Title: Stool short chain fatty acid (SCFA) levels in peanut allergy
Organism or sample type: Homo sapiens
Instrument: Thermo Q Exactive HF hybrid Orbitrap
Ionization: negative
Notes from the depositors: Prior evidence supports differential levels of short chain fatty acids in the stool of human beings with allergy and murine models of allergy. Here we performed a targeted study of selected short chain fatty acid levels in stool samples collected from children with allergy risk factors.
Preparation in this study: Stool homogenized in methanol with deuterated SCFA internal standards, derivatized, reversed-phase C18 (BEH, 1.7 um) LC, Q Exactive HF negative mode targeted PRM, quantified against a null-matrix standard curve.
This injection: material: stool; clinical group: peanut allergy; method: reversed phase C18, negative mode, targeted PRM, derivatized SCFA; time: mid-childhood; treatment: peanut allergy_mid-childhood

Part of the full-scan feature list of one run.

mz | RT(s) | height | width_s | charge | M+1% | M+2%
353.8565 | 265 | 1.4e4 | 3 | - | - | -
235.9896 | 266 | 3.4e4 | 6 | - | - | -
240.8706 | 266 | 9.2e3 | 8 | - | - | -
253.8268 | 266 | 8.3e3 | 4 | - | - | -
191.9296 | 266 | 8.3e3 | 10 | - | - | -
225.8459 | 266 | 7.5e3 | 11 | - | - | -
205.8922 | 266 | 6.2e3 | 4 | - | - | -
207.9841 | 266 | 1.7e4 | 9 | - | - | -
316.8490 | 266 | 1.1e4 | 49 | - | - | -
242.8745 | 266 | 9.4e3 | 7 | - | - | -
228.9634 | 266 | 8.8e3 | 10 | - | - | -
259.8823 | 266 | 8.7e3 | 13 | - | - | -
156.9244 | 266 | 8.5e3 | 20 | - | - | -
177.9402 | 266 | 7.5e3 | 4 | - | - | -
340.8597 | 266 | 7.4e3 | 6 | - | - | -
150.9155 | 266 | 6.9e3 | 9 | - | - | -
319.8878 | 266 | 6.9e3 | 3 | - | - | -
488.8290 | 267 | 1.8e4 | 51 | - | - | -
174.9969 | 267 | 7.9e3 | 9 | - | - | -
333.9297 | 267 | 7.6e3 | 9 | - | - | -
154.0137 | 267 | 7.0e3 | 2 | - | - | -
266.9240 | 267 | 6.2e3 | 3 | - | - | -
156.9149 | 267 | 7.1e3 | 7 | - | - | -
255.9183 | 267 | 7.1e3 | 5 | - | - | -
174.9289 | 267 | 8.2e3 | 40 | - | - | -
369.8613 | 267 | 6.2e3 | 3 | - | - | -
419.1690 | 267 | 8.7e3 | 3 | - | - | -
306.8591 | 267 | 8.4e3 | 8 | - | - | -
206.9882 | 267 | 8.4e3 | 11 | - | - | -
249.0192 | 267 | 7.5e3 | 4 | - | - | -
295.1049 | 267 | 6.5e3 | 3 | - | - | -
228.9938 | 267 | 6.1e3 | 4 | - | - | -
234.9341 | 268 | 1.8e4 | 69 | - | - | -
276.9917 | 268 | 7.1e3 | 6 | - | - | -
276.8796 | 268 | 7.0e3 | 7 | - | - | -
170.9434 | 268 | 4.0e4 | 3 | - | - | -
264.8893 | 268 | 8.7e3 | 26 | - | - | -
154.8976 | 268 | 8.0e3 | 5 | - | - | -
174.8280 | 268 | 7.6e3 | 2 | - | - | -
297.8462 | 268 | 6.2e3 | 2 | - | - | -
353.8563 | 268 | 1.2e4 | 5 | - | - | -
214.0483 | 268 | 8.8e3 | 4 | - | - | -
199.9358 | 268 | 8.2e3 | 8 | - | - | -
301.8047 | 268 | 7.3e3 | 3 | - | - | -
261.9198 | 268 | 6.1e3 | 2 | - | - | -
403.8787 | 269 | 1.4e4 | 67 | - | - | -
172.8313 | 269 | 9.5e3 | 41 | - | - | -
429.8598 | 269 | 9.4e3 | 4 | - | - | -
248.9187 | 269 | 8.9e3 | 8 | - | - | -
191.0190 | 269 | 8.6e3 | 5 | - | - | -
182.9880 | 269 | 6.1e3 | 4 | - | - | -
228.8972 | 269 | 6.6e3 | 7 | - | - | -
181.8382 | 269 | 6.4e3 | 7 | - | - | -
445.8318 | 269 | 6.1e3 | 5 | - | - | -
207.8781 | 269 | 1.6e4 | 6 | - | - | -
264.9346 | 269 | 7.7e3 | 23 | - | - | -
173.9956 | 269 | 7.5e3 | 11 | - | - | -
205.7874 | 269 | 6.1e3 | 5 | - | - | -
217.0127 | 269 | 6.0e3 | 4 | - | - | -
276.9222 | 269 | 9.0e3 | 6 | - | - | -
313.0138 | 270 | 1.1e4 | 3 | - | - | -
180.9228 | 270 | 1.1e4 | 7 | - | - | -
492.8059 | 270 | 9.0e3 | 13 | - | - | -
298.9403 | 270 | 7.4e3 | 4 | - | - | -
323.9008 | 270 | 6.1e3 | 3 | - | - | -
366.8699 | 270 | 8.9e3 | 11 | - | - | -
214.8590 | 270 | 8.2e3 | 7 | - | - | -
239.1227 | 270 | 7.0e3 | 5 | - | - | -
191.0183 | 270 | 6.5e3 | 4 | - | - | -
156.9150 | 270 | 6.2e3 | 3 | - | - | -
289.0239 | 270 | 2.8e4 | 3 | - | - | -
327.8596 | 270 | 8.7e3 | 2 | - | - | -
308.8903 | 270 | 8.3e3 | 22 | - | - | -
174.8279 | 270 | 7.4e3 | 3 | - | - | -
259.9097 | 270 | 6.3e3 | 5 | - | - | -
225.0616 | 270 | 6.3e3 | 2 | - | - | -
309.9135 | 270 | 6.1e3 | 3 | - | - | -
223.9178 | 270 | 9.2e3 | 15 | - | - | -
273.8847 | 270 | 8.4e3 | 2 | - | - | -
377.8577 | 270 | 6.4e3 | 3 | - | - | -
225.0075 | 271 | 1.4e4 | 3 | - | - | -
291.0075 | 271 | 9.6e3 | 43 | - | - | -
242.8872 | 271 | 7.1e3 | 4 | - | - | -
227.9665 | 271 | 6.7e3 | 14 | - | - | -
308.9981 | 271 | 9.8e3 | 38 | - | - | -
255.9511 | 271 | 6.2e3 | 4 | - | - | -
377.8673 | 271 | 6.1e3 | 2 | - | - | -
277.9368 | 271 | 8.1e3 | 8 | - | - | -
319.8878 | 271 | 7.7e3 | 2 | - | - | -
257.8464 | 271 | 7.3e3 | 4 | - | - | -
159.8860 | 271 | 6.8e3 | 6 | - | - | -
184.0245 | 271 | 6.1e3 | 1 | - | - | -
197.9397 | 272 | 1.1e4 | 52 | - | - | -
240.9107 | 272 | 7.8e3 | 13 | - | - | -
159.9383 | 272 | 1.1e4 | 58 | - | - | -
359.8529 | 272 | 8.1e3 | 16 | - | - | -
235.9910 | 272 | 3.5e4 | 4 | - | - | -
235.8595 | 272 | 1.8e4 | 3 | - | - | -
207.9845 | 272 | 1.5e4 | 4 | - | - | -
194.8552 | 272 | 1.3e4 | 50 | - | - | -
